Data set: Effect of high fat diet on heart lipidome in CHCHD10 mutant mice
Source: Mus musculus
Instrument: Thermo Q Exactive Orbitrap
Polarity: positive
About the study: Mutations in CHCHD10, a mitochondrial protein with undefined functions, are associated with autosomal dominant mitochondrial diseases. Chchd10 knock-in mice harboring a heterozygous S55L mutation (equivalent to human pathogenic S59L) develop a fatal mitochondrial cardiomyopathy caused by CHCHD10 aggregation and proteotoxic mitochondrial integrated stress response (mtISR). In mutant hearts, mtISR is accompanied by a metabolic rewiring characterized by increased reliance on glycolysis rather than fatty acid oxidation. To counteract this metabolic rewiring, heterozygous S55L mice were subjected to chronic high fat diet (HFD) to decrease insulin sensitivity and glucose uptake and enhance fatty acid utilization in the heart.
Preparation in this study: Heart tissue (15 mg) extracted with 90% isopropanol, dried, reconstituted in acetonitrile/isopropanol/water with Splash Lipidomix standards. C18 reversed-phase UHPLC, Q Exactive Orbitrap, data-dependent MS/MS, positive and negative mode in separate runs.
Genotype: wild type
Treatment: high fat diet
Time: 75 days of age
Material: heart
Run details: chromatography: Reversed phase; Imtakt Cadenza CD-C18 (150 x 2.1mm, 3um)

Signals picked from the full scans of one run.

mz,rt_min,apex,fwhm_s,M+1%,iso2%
730.537,15.72,2.4e6,19,52,-
933.507,15.72,3.2e5,14,100,-
802.477,15.74,2.2e6,11,55,20
740.558,15.74,2.0e6,12,-,-
799.516,15.74,1.0e6,13,50,-
808.485,15.74,9.2e5,13,56,-
429.372,15.74,8.3e5,25,36,-
623.503,15.74,5.6e5,12,52,-
777.611,15.74,4.0e5,13,60,-
811.535,15.76,3.0e5,13,-,-
777.536,15.78,6.2e6,14,74,26
754.550,15.78,2.1e6,16,-,-
746.512,15.78,1.2e6,11,-,-
793.508,15.78,9.7e5,12,-,-
821.584,15.78,3.6e5,9,-,-
813.499,15.78,3.0e5,8,-,-
768.493,15.78,2.8e5,13,-,-
786.600,15.78,2.8e5,8,71,-
758.560,15.79,5.3e6,14,17,-
776.523,15.79,1.9e6,16,-,-
826.595,15.79,1.0e6,12,55,-
880.581,15.79,7.9e5,13,53,-
750.562,15.79,6.4e5,13,40,-
714.542,15.79,3.0e5,8,45,-
797.528,15.81,2.1e6,9,49,-
775.546,15.81,1.8e6,12,-,-
792.575,15.83,2.4e6,12,44,-
734.575,15.83,8.4e5,9,40,-
794.509,15.83,7.5e5,13,-,-
939.542,15.83,6.9e5,7,71,-
890.638,15.83,3.3e5,5,-,-
815.487,15.83,2.9e5,13,-,-
790.537,15.85,5.8e6,12,63,-
339.289,15.85,3.5e6,13,25,3
870.538,15.85,2.6e6,9,42,22
776.556,15.85,2.5e6,12,-,-
766.572,15.85,1.6e6,10,-,-
812.515,15.85,1.1e6,8,-,-
832.501,15.85,9.2e5,7,-,-
800.580,15.85,3.4e5,8,71,-
754.617,15.87,3.5e5,5,-,-
913.525,15.89,2.0e6,5,74,-
738.504,15.89,1.8e6,9,68,-
896.534,15.89,1.2e6,5,-,-
745.586,15.89,1.2e6,10,39,-
462.146,15.95,5.6e6,14,38,28
429.088,15.95,1.8e6,8,-,-
445.119,15.97,5.6e6,15,45,27
808.654,15.97,3.7e6,10,-,-
829.054,15.97,2.5e6,16,-,-
817.559,15.99,1.9e6,16,-,-
601.519,16.01,1.8e6,13,60,-
818.562,16.01,1.6e6,10,-,-
791.576,16.03,2.1e6,18,-,-
1004.561,16.03,2.0e6,16,-,-
627.534,16.03,1.7e6,15,-,-
825.538,16.05,1.8e6,16,79,-
422.761,16.05,1.2e6,7,-,-
569.541,16.06,2.4e6,12,-,-
818.055,16.08,1.6e6,18,-,-
790.574,16.10,3.9e6,15,-,-
481.554,16.10,4.3e5,13,-,-
532.411,16.14,6.6e5,21,-,-
480.549,16.16,1.5e6,12,-,-
816.589,16.16,1.1e6,10,-,-
599.502,16.16,9.7e5,13,-,-
600.505,16.16,6.1e5,7,-,-
764.557,16.18,3.9e6,12,65,-
762.502,16.20,4.7e6,12,42,-
802.594,16.20,1.8e6,9,47,-
949.513,16.20,8.1e5,9,-,-
933.545,16.22,4.5e6,10,58,18
870.537,16.22,2.9e6,10,57,25
841.557,16.22,1.1e6,14,-,-
864.619,16.22,9.5e5,14,64,-
778.478,16.22,8.9e5,6,-,-
388.342,16.22,7.2e5,24,-,-
905.589,16.22,6.6e5,5,-,-
956.619,16.22,5.9e5,7,-,-
784.486,16.22,5.3e5,8,-,-
922.582,16.24,9.4e5,12,-,-
939.540,16.24,7.7e5,8,-,-
716.559,16.24,6.9e5,9,-,-
955.525,16.24,6.2e5,8,-,-
696.494,16.24,6.0e5,10,-,-
857.574,16.24,4.9e5,8,-,-
794.509,16.26,5.1e6,9,57,-
778.574,16.26,2.9e6,13,49,15
913.526,16.26,1.7e6,13,52,-
714.507,16.26,1.5e6,10,44,-
791.539,16.26,1.1e6,15,-,-
776.582,16.26,9.5e5,10,32,-
810.478,16.26,9.0e5,8,-,-
896.536,16.26,6.7e5,7,-,-
850.607,16.26,5.0e5,8,-,-
429.372,16.26,4.6e5,7,-,-
816.489,16.26,4.5e5,5,-,-
847.526,16.26,4.1e5,8,-,-
553.389,16.26,3.0e5,5,-,-
884.611,16.28,1.2e6,17,63,-
828.609,16.28,6.6e5,9,-,-
778.538,16.28,5.2e5,8,-,-
718.535,16.30,5.1e5,6,-,-
846.562,16.30,5.0e5,9,-,-
658.526,16.30,3.8e5,7,-,-
792.589,16.32,5.3e6,12,48,10
728.518,16.32,4.2e6,8,42,18
744.494,16.32,1.0e6,9,38,-
743.532,16.33,1.7e6,8,-,-
726.058,16.33,1.2e6,6,-,-
804.589,16.33,9.9e5,12,45,-
793.550,16.33,8.7e5,16,-,-
777.554,16.33,7.7e5,6,-,-
1076.842,16.35,1.1e6,3,160,-
1128.837,16.35,6.9e5,5,-,-
786.598,16.35,6.4e5,6,-,-
816.549,16.35,5.1e5,16,-,-
522.597,16.37,2.0e6,10,49,-
722.547,16.37,9.2e5,8,80,-
787.526,16.37,6.3e5,7,-,-
731.530,16.37,3.8e5,5,-,-
372.319,16.39,1.1e6,28,-,-
880.581,16.39,8.8e5,9,-,-
862.621,16.39,6.3e5,9,-,-
685.565,16.39,5.2e5,8,-,-
796.584,16.41,2.3e6,13,48,-
752.521,16.41,1.3e6,12,-,-
704.477,16.41,9.4e5,9,-,-
818.604,16.41,7.9e5,12,-,-
789.533,16.41,7.9e5,5,-,-
874.494,16.43,2.1e6,11,87,-
819.608,16.43,7.6e5,8,-,-
812.540,16.43,6.4e5,9,-,-
276.934,16.43,3.0e5,9,-,-
794.566,16.45,2.5e6,20,57,-
704.495,16.45,1.3e6,9,-,-
721.584,16.45,1.2e6,7,-,-
754.533,16.45,1.1e6,13,-,-
880.506,16.45,9.4e5,9,-,-
862.557,16.45,8.1e5,8,-,-
752.556,16.47,1.1e6,7,-,-
761.631,16.47,1.1e6,7,-,-
753.526,16.47,7.8e5,8,-,-
937.661,16.49,1.3e6,6,-,-
766.572,16.51,4.2e6,13,-,-
740.557,16.51,1.1e6,14,-,-
746.512,16.53,3.9e6,10,50,-
767.575,16.53,3.4e6,8,-,-
760.625,16.53,2.4e6,9,-,-
980.561,16.55,1.6e6,10,-,-
820.522,16.57,3.7e6,10,49,-
577.518,16.57,3.0e6,10,44,-
690.508,16.57,1.2e6,3,-,-
851.560,16.58,2.0e6,10,-,-
869.553,16.66,1.3e6,6,-,-
645.544,16.68,3.5e6,13,-,-
583.323,16.68,2.7e6,11,-,-
813.599,16.68,1.9e6,5,-,-
341.304,16.70,4.7e6,11,15,-
850.559,16.70,3.9e6,11,-,-
989.686,16.70,1.8e6,8,-,-
820.582,16.72,5.8e6,15,57,-
831.568,16.72,2.2e6,11,-,-
974.669,16.72,1.5e6,10,-,-
361.273,16.72,1.1e6,9,-,-
646.548,16.74,2.2e6,11,-,-
603.293,16.74,2.0e6,6,-,-
734.510,16.74,1.6e6,10,-,-
932.620,16.76,6.0e6,10,40,-
988.683,16.76,2.6e6,14,-,-
925.515,16.76,2.3e6,14,52,-
913.579,16.78,4.1e6,10,55,-
898.579,16.78,1.6e6,7,69,-
884.615,16.78,1.3e6,9,-,-
840.572,16.78,1.2e6,9,-,-
653.549,16.79,6.9e6,13,61,-
830.565,16.79,4.0e6,16,-,-
865.642,16.79,2.5e6,7,51,-
768.588,16.79,1.6e6,13,-,-
570.547,16.79,5.7e5,8,-,-
786.502,16.81,6.5e6,10,43,-
822.561,16.81,1.1e6,8,-,-
861.618,16.81,1.1e6,5,-,-
754.575,16.83,1.2e6,7,-,-
732.603,16.85,1.0e6,5,-,-
755.605,16.85,8.6e5,6,-,-
372.319,16.85,7.6e5,11,-,-
649.518,16.87,6.9e6,11,58,-
812.517,16.87,5.4e6,5,64,-
742.575,16.87,2.3e6,10,-,-
770.570,16.87,1.1e6,14,-,-
828.492,16.89,1.5e6,3,-,-
774.543,16.93,2.7e6,9,-,-
796.525,16.95,4.0e6,9,48,-
722.512,16.95,2.1e6,10,-,-
551.503,16.97,2.3e6,7,-,-
575.503,16.97,1.6e6,9,-,-
762.527,16.97,8.2e5,11,-,-
883.600,16.99,1.6e6,7,-,-
723.515,17.00,1.5e6,17,-,-
